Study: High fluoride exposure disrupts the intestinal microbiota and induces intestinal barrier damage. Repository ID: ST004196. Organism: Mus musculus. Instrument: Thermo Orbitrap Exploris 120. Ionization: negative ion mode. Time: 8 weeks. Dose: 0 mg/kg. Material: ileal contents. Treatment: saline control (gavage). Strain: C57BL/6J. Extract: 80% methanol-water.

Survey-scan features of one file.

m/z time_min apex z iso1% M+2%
415.2596 5.58 9.3e5 1 35 -
638.2783 5.58 2.4e6 1 49 12
277.1440 5.58 7.3e5 1 18 -
574.3295 5.58 7.1e5 1 34 65
590.3454 5.58 6.0e5 - - -
640.2543 5.59 9.0e5 1 43 -
448.3142 5.59 8.7e5 - - -
479.3374 5.59 5.4e5 1 27 -
552.3301 5.59 8.4e5 1 28 -
485.3032 5.60 5.3e5 1 36 36
463.2247 5.60 6.0e5 - - -
623.3790 5.61 1.7e6 1 41 12
568.2671 5.61 1.2e6 1 33 -
354.1734 5.61 1.2e6 - - -
335.2221 5.61 9.6e5 - - -
190.9281 5.61 8.4e5 - - -
271.2273 5.61 8.0e5 1 22 -
579.3894 5.62 6.2e5 1 41 -
469.2949 5.62 5.3e5 1 34 -
467.2787 5.62 5.1e5 1 41 -
341.2436 5.62 1.2e6 1 21 -
361.2376 5.62 6.0e5 1 28 -
391.2605 5.62 5.6e5 - - -
279.7666 5.62 5.0e5 - - -
381.2750 5.62 1.2e6 1 23 -
606.5095 5.62 8.7e5 1 48 -
577.3734 5.62 5.8e5 1 39 -
117.9284 5.64 3.0e6 - - -
520.2660 5.64 1.0e6 1 28 -
544.2669 5.64 7.3e5 1 29 -
547.2360 5.64 6.3e5 1 35 -
447.3107 5.64 2.9e6 1 31 -
493.3160 5.64 2.1e6 1 35 -
199.8506 5.64 6.0e5 - - -
590.3455 5.65 1.8e6 1 34 11
153.8682 5.65 1.8e6 - - -
155.8653 5.65 1.2e6 - - -
844.5698 5.65 8.4e5 1 44 -
905.5624 5.65 8.1e5 1 51 -
367.2592 5.65 1.2e6 1 21 -
